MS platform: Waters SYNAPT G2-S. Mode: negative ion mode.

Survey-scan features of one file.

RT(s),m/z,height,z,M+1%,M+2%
551,865.433,2.7e3,1,44,-
552,421.226,2.4e5,1,18,5
552,489.213,5.7e3,1,25,-
552,561.143,1.9e3,-,-,-
554,697.355,2.8e4,1,34,9
555,293.179,7.2e4,1,13,4
555,509.287,2.0e4,1,28,-
555,715.364,5.2e3,1,39,-
555,808.394,3.0e3,-,-,-
556,367.215,3.3e3,-,-,-
557,395.310,1.3e6,1,22,3
557,391.285,1.7e5,1,20,3
557,463.297,4.8e4,1,23,-
557,394.303,2.8e4,-,-,-
557,535.227,1.7e4,1,33,-
557,495.234,1.4e4,1,43,-
557,459.272,6.9e3,-,-,-
557,330.949,5.5e3,-,-,-
557,659.339,4.6e3,1,30,-
557,531.284,4.4e3,1,31,-
557,453.268,4.0e3,-,-,-
557,511.266,3.3e3,1,31,-
557,788.618,3.2e3,1,32,-
558,467.277,2.4e4,1,23,6
558,807.391,7.2e3,-,-,-
558,821.406,3.9e3,1,42,-
559,751.365,6.2e3,1,38,-
560,765.380,3.6e3,1,47,-
560,411.241,2.0e3,-,-,-
563,325.184,2.3e4,1,19,6
563,833.607,2.3e3,-,-,-
564,480.308,5.8e3,1,31,-
564,793.410,3.2e3,1,48,-
564,857.672,2.2e3,-,-,-
564,741.380,1.9e3,1,41,-
564,537.326,1.7e3,-,-,-
565,830.589,6.4e3,-,-,-
565,902.517,2.1e3,-,-,-
565,293.211,1.6e3,-,-,-
566,497.287,9.1e3,1,24,16
566,723.370,7.0e3,1,41,-
566,621.300,2.0e3,-,-,-
567,522.282,1.4e4,1,30,-
567,493.292,1.0e4,1,24,9
567,524.297,1.8e3,-,-,-
568,749.386,2.2e3,-,-,-
568,555.319,2.1e3,1,26,-
568,544.264,1.7e3,-,-,-
569,337.205,1.3e4,1,18,-
569,832.603,5.2e3,-,-,-
569,831.592,3.6e3,-,-,-
569,725.384,3.0e3,-,-,-
569,812.545,2.3e3,-,-,-
570,810.547,8.0e3,-,-,-
570,849.436,1.6e3,1,54,-
571,367.357,1.9e3,-,-,-
571,680.384,1.7e3,-,-,-
574,837.538,3.0e3,-,-,-
574,524.278,1.8e3,-,-,-
575,216.853,2.5e3,-,-,-
576,307.194,1.1e4,1,17,-
576,381.231,9.3e3,1,21,-
576,739.401,4.1e3,1,44,-
577,500.277,2.8e3,-,-,-
578,673.355,5.8e3,1,38,13
579,409.235,2.3e3,-,-,-
580,553.313,3.3e4,1,25,-
580,425.257,4.3e3,1,24,-
581,677.522,2.1e3,-,-,-
582,469.284,2.8e3,-,-,-
584,810.524,6.0e3,-,-,-
584,954.538,3.6e3,-,-,-
584,753.383,1.8e3,-,-,-
585,339.199,1.0e4,1,20,-
585,1025.464,2.4e3,-,-,-
586,303.200,6.0e3,1,20,-
586,648.460,3.0e3,-,-,-
587,614.330,6.0e3,1,31,-
587,664.344,2.4e3,1,47,-
588,511.303,9.5e3,1,30,-
588,351.221,5.2e3,1,20,-
588,509.292,4.4e3,1,38,-
588,604.506,1.9e3,-,-,-
588,678.360,1.8e3,-,-,-
589,295.228,2.0e4,1,17,-
589,955.544,2.2e3,-,-,-
590,363.215,2.4e3,-,-,-
591,808.512,2.2e3,-,-,-
591,784.521,2.1e3,-,-,-
591,474.361,1.8e3,-,-,-
592,982.518,1.7e3,1,86,-
595,782.516,1.3e4,-,-,-
595,567.329,1.0e4,1,26,8
595,608.319,3.5e3,-,-,-
595,395.246,3.4e3,-,-,-
595,965.519,2.6e3,-,-,-
596,321.210,4.8e3,1,16,-
596,981.515,2.9e3,-,-,-
596,804.504,2.6e3,1,56,-
596,864.520,2.0e3,-,-,-
596,799.542,1.8e3,-,-,-
598,953.534,7.3e3,-,-,-
598,439.273,2.1e3,-,-,-
598,435.251,1.8e3,-,-,-
599,783.520,6.5e3,-,-,-
599,967.536,4.2e3,1,50,-
599,523.311,3.0e3,-,-,-
599,969.550,3.0e3,-,-,-
599,963.504,2.9e3,-,-,-
599,770.567,2.0e3,-,-,-
601,622.335,2.2e3,1,43,-
601,293.212,2.1e3,-,-,-
603,537.324,2.2e3,-,-,-
604,947.510,2.7e3,1,55,-
606,736.517,1.0e5,1,41,14
606,964.508,1.7e3,-,-,-
607,762.533,1.9e3,-,-,-
608,452.279,2.4e3,-,-,-
608,809.519,2.3e3,-,-,-
609,768.501,3.0e3,-,-,-
609,811.528,2.8e3,-,-,-
610,739.519,3.8e3,-,-,-
610,812.544,3.1e3,-,-,-
611,796.532,7.0e4,-,-,-
612,951.538,3.9e3,-,-,-
613,912.565,2.8e3,-,-,-
613,932.519,1.8e3,-,-,-
613,832.505,1.6e3,-,-,-
614,871.532,3.2e3,1,58,-
615,523.311,3.1e3,-,-,-
615,762.400,2.1e3,-,-,-
617,794.514,1.9e3,-,-,-
618,810.543,1.8e4,-,-,-
619,885.547,3.8e5,1,45,22
619,379.315,2.9e5,1,20,3
619,861.547,4.8e4,1,43,12
619,797.536,2.8e4,1,26,-
619,835.530,2.5e4,-,-,-
619,833.516,2.3e4,-,-,-
619,859.531,2.1e4,1,43,-
619,447.302,1.8e4,1,25,-
619,883.531,1.7e4,1,50,-
619,425.320,1.2e4,-,-,-
619,857.515,1.1e4,1,52,-
619,911.561,5.4e3,-,-,-
619,652.387,3.2e3,1,41,-
619,134.895,2.7e3,-,-,-
619,807.512,1.8e3,-,-,-
620,375.290,2.5e4,-,-,-
620,909.546,6.4e3,1,57,-
620,581.345,1.8e3,-,-,-
621,811.547,7.7e3,1,34,-
621,877.505,1.9e3,-,-,-
622,910.458,2.2e3,-,-,-
623,831.501,2.2e3,-,-,-
624,899.562,2.2e3,-,-,-
624,826.549,1.8e3,-,-,-
626,949.525,4.5e3,1,55,-
628,901.542,2.2e3,-,-,-
628,847.532,2.1e3,-,-,-
628,983.475,2.1e3,-,-,-
628,822.516,1.8e3,-,-,-
630,249.150,7.4e3,-,-,-
630,817.507,2.1e3,-,-,-
631,910.473,2.5e3,-,-,-
633,952.543,2.0e3,-,-,-
634,931.516,3.3e3,-,-,-
634,873.545,1.7e3,1,58,-
636,299.259,3.6e3,-,-,-
636,966.428,3.2e3,-,-,-
636,811.528,2.6e3,-,-,-
637,896.458,4.8e3,1,58,-
637,963.479,1.9e3,-,-,-
637,890.454,1.8e3,-,-,-
639,833.426,2.3e3,-,-,-
639,809.516,2.1e3,-,-,-
640,865.501,1.3e4,1,53,25
640,848.443,5.6e3,1,46,-
640,965.425,4.9e3,-,-,-
640,489.260,3.0e3,1,36,-
640,794.397,1.7e3,1,43,-
640,895.566,1.6e3,-,-,-
641,537.327,1.4e4,1,26,-
641,491.322,5.3e3,-,-,-
641,962.474,4.1e3,1,44,-
641,934.448,3.5e3,-,-,-
641,255.233,3.3e3,-,-,-
641,807.504,2.5e3,-,-,-
641,869.550,1.9e3,-,-,-
641,821.517,1.7e3,-,-,-
641,766.544,1.7e3,-,-,-
642,777.401,2.2e3,-,-,-
642,967.433,1.8e3,1,33,-
643,987.480,1.4e4,1,40,13
643,910.456,2.3e3,-,-,-
644,985.472,4.2e4,-,-,-
644,935.455,4.7e3,1,66,-
644,764.499,4.5e3,-,-,-
644,983.464,3.9e3,1,60,-
644,933.442,3.1e3,-,-,-
644,959.456,3.1e3,1,68,-
644,845.426,3.0e3,-,-,-
644,747.563,2.9e3,-,-,-
644,889.448,2.5e3,-,-,-
645,847.440,1.0e4,-,-,-
645,961.471,7.1e3,-,-,-
645,816.437,2.5e3,-,-,-
645,780.522,1.9e3,1,40,-
646,764.548,3.1e3,1,49,-
646,933.527,1.9e3,-,-,-
646,687.543,1.7e3,-,-,-
647,618.473,4.0e3,-,-,-
647,846.428,2.0e3,-,-,-
647,911.465,1.8e3,1,58,-
647,807.519,1.6e3,-,-,-
648,986.475,2.5e4,-,-,-
648,790.430,1.7e3,-,-,-
648,787.518,1.6e3,-,-,-
650,617.464,4.1e3,-,-,-
651,810.526,6.4e3,-,-,-
651,873.456,2.3e3,-,-,-
652,840.445,2.4e3,-,-,-
652,875.478,2.1e3,-,-,-
653,616.460,1.1e4,-,-,-
654,792.550,1.9e3,-,-,-
654,841.433,1.8e3,-,-,-
655,605.462,2.8e3,-,-,-
655,821.424,2.3e3,-,-,-
655,780.516,1.7e3,-,-,-
656,983.454,1.9e3,-,-,-
657,588.466,3.4e4,1,35,11
658,811.554,2.8e3,-,-,-
658,838.430,2.2e3,-,-,-
659,604.458,8.0e3,-,-,-
659,819.508,2.4e3,-,-,-
659,841.504,1.9e3,-,-,-
659,791.518,1.7e3,-,-,-
661,473.282,1.2e4,1,29,-
661,793.394,2.7e3,-,-,-
661,807.410,2.6e3,-,-,-
661,741.503,2.5e3,-,-,-
661,910.455,2.2e3,-,-,-
662,602.445,2.2e4,1,34,-
662,691.490,1.9e3,-,-,-
663,767.524,1.8e3,-,-,-
663,355.322,1.7e3,-,-,-
664,574.450,1.4e4,-,-,-
664,590.446,3.3e3,-,-,-
665,808.503,1.8e3,-,-,-
665,842.461,1.6e3,-,-,-
666,889.450,2.1e3,-,-,-
667,814.431,8.1e3,1,52,-
667,792.541,2.7e3,-,-,-
669,766.537,2.8e3,1,66,-
669,809.514,1.9e3,-,-,-
669,560.435,1.7e3,-,-,-
670,826.558,4.7e3,1,50,25
670,818.513,2.4e3,-,-,-
670,803.535,1.6e3,-,-,-
672,738.506,9.1e3,-,-,-
672,789.524,8.5e3,-,-,-
672,759.517,3.5e3,-,-,-
672,717.515,2.5e3,-,-,-
672,676.491,2.3e3,-,-,-
672,780.521,2.3e3,-,-,-
672,762.504,2.1e3,-,-,-
672,772.583,1.7e3,-,-,-
673,748.519,1.3e4,-,-,-
673,465.304,8.2e3,1,34,-
673,723.496,4.9e3,1,47,-
673,763.511,3.9e3,-,-,-
673,734.504,3.7e3,1,59,-
673,691.513,2.5e3,-,-,-
673,766.511,1.8e3,1,69,-
673,791.541,1.8e3,-,-,-
674,493.335,1.2e4,1,30,-
674,575.453,5.4e3,1,34,-
674,719.485,5.1e3,1,49,-
674,774.534,3.7e3,-,-,-
674,819.517,2.8e3,-,-,-
674,678.479,2.5e3,-,-,-
674,729.507,2.4e3,-,-,-
674,750.530,2.2e3,1,57,-
674,776.550,1.8e3,-,-,-
674,749.495,1.7e3,-,-,-
674,790.507,1.6e3,-,-,-
675,693.470,1.1e4,1,39,9
675,815.496,7.4e3,1,53,-
675,811.532,7.1e3,1,53,20
675,703.491,3.9e3,1,66,-
675,764.519,3.8e3,-,-,-
675,858.521,3.2e3,-,-,-
675,843.531,2.0e3,-,-,-
675,767.532,1.9e3,-,-,-
675,862.605,1.8e3,1,58,-
675,737.495,1.7e3,-,-,-
676,747.516,3.2e4,-,-,-
676,714.506,3.1e4,1,42,20
676,836.535,1.4e4,1,32,-
676,745.500,1.0e4,1,50,-
676,740.521,1.0e4,1,61,-
676,721.500,8.3e3,-,-,-
676,790.531,4.8e3,1,70,59
676,739.509,4.2e3,-,-,-
676,699.495,3.7e3,-,-,-
676,765.507,3.5e3,-,-,-
676,691.489,2.7e3,-,-,-
676,481.335,2.5e3,1,35,-
676,731.486,2.4e3,1,56,-
676,802.559,2.2e3,-,-,-
676,769.502,2.0e3,1,57,-
676,663.456,1.9e3,1,48,-
676,705.470,1.9e3,1,42,-
676,493.371,1.7e3,-,-,-
676,732.522,1.7e3,-,-,-
677,888.621,8.5e3,1,48,29
677,733.501,7.1e3,-,-,-
677,677.476,6.3e3,-,-,-
677,817.508,5.1e3,-,-,-
677,690.508,5.0e3,-,-,-
677,742.534,4.0e3,1,46,-
677,760.516,3.2e3,-,-,-
677,771.516,3.0e3,1,66,-
677,775.511,2.5e3,1,56,-
677,924.641,2.1e3,1,54,-
677,807.512,2.1e3,-,-,-
677,848.536,1.8e3,-,-,-
677,793.508,1.7e3,-,-,-
678,707.485,8.2e3,1,44,18
678,786.527,8.2e3,-,-,-
678,773.531,7.3e3,-,-,-
678,761.530,3.9e3,-,-,-
678,775.546,3.7e3,-,-,-
678,779.516,3.5e3,-,-,-
678,570.509,2.7e3,1,38,-
678,809.525,2.5e3,-,-,-
678,717.519,2.4e3,-,-,-
678,691.454,2.4e3,-,-,-
678,479.319,2.1e3,1,37,-
678,803.544,2.0e3,1,48,-
678,910.627,2.0e3,-,-,-
678,731.521,1.8e3,-,-,-
679,834.523,2.1e4,-,-,-
679,495.350,6.8e3,1,32,11
679,749.522,4.7e3,-,-,-
679,722.504,3.4e3,-,-,-
679,467.318,2.3e3,-,-,-
679,673.479,2.1e3,-,-,-
679,700.497,2.0e3,-,-,-
679,695.469,2.0e3,-,-,-
679,824.541,1.9e3,1,57,-
679,808.533,1.7e3,1,70,-
680,439.379,3.6e4,1,26,4
680,397.368,1.1e4,1,28,5
680,379.358,4.2e3,1,33,-
680,663.480,2.6e3,-,-,-
680,736.490,2.4e3,-,-,-
680,539.302,2.1e3,1,41,-
680,725.507,2.0e3,-,-,-
680,806.542,1.9e3,-,-,-
680,777.526,1.8e3,-,-,-
680,705.503,1.7e3,-,-,-
681,778.513,6.5e3,-,-,-
681,602.481,3.2e3,1,47,-
681,838.544,2.3e3,-,-,-
681,758.605,2.1e3,-,-,-
683,744.553,7.0e3,-,-,-
683,728.558,2.5e3,1,54,-
683,691.537,2.3e3,1,39,-
683,479.356,1.9e3,1,39,-
684,662.475,5.9e3,-,-,-
684,787.530,4.4e3,1,52,-
684,840.448,1.7e3,-,-,-
685,603.368,1.9e3,-,-,-
691,279.233,1.7e4,1,19,-
691,639.494,1.8e3,1,54,-
698,842.670,2.0e3,-,-,-
703,653.510,2.3e3,1,40,-
710,397.368,9.2e3,1,29,5
717,353.343,3.5e3,1,28,-
717,662.442,1.7e3,-,-,-
718,639.495,2.5e4,1,35,8
718,255.233,3.3e3,1,17,-
719,739.419,8.4e3,1,50,16
720,661.438,2.8e3,-,-,-
721,281.248,2.7e3,-,-,-
724,441.203,1.4e4,-,-,-
728,767.530,2.2e3,1,45,20
728,369.337,2.0e3,1,34,-
729,538.447,3.5e3,1,40,-
729,638.372,3.3e3,1,53,14
730,485.272,2.9e3,-,-,-
731,666.603,3.8e3,1,45,-
731,677.522,2.1e3,1,39,-
731,730.607,1.8e3,-,-,-
731,816.654,1.8e3,-,-,-
731,486.274,1.7e3,-,-,-
731,513.303,1.7e3,1,50,-
732,745.556,3.5e3,1,22,-
732,702.579,3.5e3,1,42,41
